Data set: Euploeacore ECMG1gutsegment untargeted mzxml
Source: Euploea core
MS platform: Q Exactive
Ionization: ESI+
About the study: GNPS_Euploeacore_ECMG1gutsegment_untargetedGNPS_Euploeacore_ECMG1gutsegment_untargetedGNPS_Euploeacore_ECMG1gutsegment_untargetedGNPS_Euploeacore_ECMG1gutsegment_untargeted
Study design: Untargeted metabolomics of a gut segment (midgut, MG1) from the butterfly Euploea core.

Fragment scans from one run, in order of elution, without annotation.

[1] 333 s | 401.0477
62.9823:8 118.9717:100 120.9872:11 131.0079:32 147.0440:15 174.9975:23 209.0183:84 216.1195:10 216.1265:27 218.9874:52 223.0339:8 236.9980:45 247.0340:27 255.0088:11 291.0237:58 365.0240:47 383.0345:31 401.0449:14

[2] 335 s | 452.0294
97.0289:7 136.0618:23 147.0440:100 216.2396:42 216.2463:48 260.9844:42 272.9846:9 275.0002:8 278.9951:13 293.0102:8 304.3661:8 346.9852:14 374.9790:26 392.9906:15 404.9574:7 405.0232:7 405.0576:7 405.0719:13

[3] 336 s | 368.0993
70.0658:4 72.0814:3 72.9624:2 84.0812:2 85.0290:2 116.0706:2 130.0498:3 145.0493:3 159.1128:18 182.0811:3 187.1078:5 206.0447:100 252.0726:6 283.0025:2 304.3779:3 331.2538:2 351.0639:4 351.9989:3

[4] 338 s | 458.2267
78.9424:8 127.0866:19 155.0814:46 186.8369:7 187.1076:100 230.1136:7 238.7261:7 244.1291:99 244.7455:7 252.0869:7 328.1190:8 341.3589:7 347.7973:7 405.1020:9 405.1186:14 405.1314:9 429.4594:7 455.3423:7

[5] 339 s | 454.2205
69.9275:3 70.0042:2 73.0866:3 102.1347:2 148.0755:5 194.0810:24 217.8426:8 217.8492:17 268.0195:2 275.7553:2 291.9124:3 292.1654:3 304.3665:3 394.8423:4 405.7519:3 405.7679:6 405.7865:4 454.2179:100

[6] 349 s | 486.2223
70.0658:8 77.0830:4 101.8582:4 213.1232:100 228.0972:6 235.2042:4 238.0825:7 256.0928:9 347.0946:14 348.0982:27 365.1056:17 366.1089:22 394.6509:4 406.1422:6 406.1567:8 406.1776:6 439.8426:5 483.1361:4

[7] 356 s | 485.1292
86.0968:3 124.8666:3 132.1018:4 135.1077:2 136.0756:3 184.1693:3 225.1251:3 266.1088:3 323.1599:22 347.0945:100 365.1051:96 371.9588:3 385.2553:3 401.9832:3 407.4415:3 407.4785:3 441.1360:4 485.1260:69

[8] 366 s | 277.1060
90.9771:4 120.0810:3 166.0861:3 188.0705:10 195.9123:3 197.8908:8 213.9225:100 215.9014:9 217.8075:5 217.8148:6 231.1128:4 231.9331:38 235.8702:3 236.9386:18 253.8804:40 254.9101:4 254.9489:4 277.1047:63

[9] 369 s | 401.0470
62.9825:16 70.0658:25 118.9717:38 120.9873:24 131.0079:49 147.0439:10 174.9977:33 178.9926:14 209.0184:100 215.0251:83 218.9875:19 229.1545:50 236.9981:33 247.0344:11 291.0240:17 339.0451:11 365.0241:37 383.0344:39

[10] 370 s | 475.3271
86.0970:4 114.9719:4 144.9351:5 147.8426:5 183.1127:5 217.8690:6 251.2645:4 256.7259:5 269.9354:8 269.9545:5 279.7852:4 281.6974:5 403.9473:5 404.4019:5 404.4221:5 404.4396:5 454.2202:5 475.3252:100

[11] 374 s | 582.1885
58.0521:5 79.0954:5 128.8759:5 166.0527:6 211.8074:5 254.1612:6 271.1508:5 274.1183:8 281.0803:10 386.1780:23 405.7478:7 405.7633:8 405.7780:7 439.2774:44 467.2719:19 483.2306:15 490.8009:5 554.3040:100

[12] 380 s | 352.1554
86.0968:5 126.0775:54 127.0727:4 129.1022:2 143.1178:10 171.1126:3 173.1284:2 182.0811:5 209.1647:3 227.1752:19 265.1220:2 283.1327:12 301.1431:8 311.1276:100 329.1382:23 352.1545:6
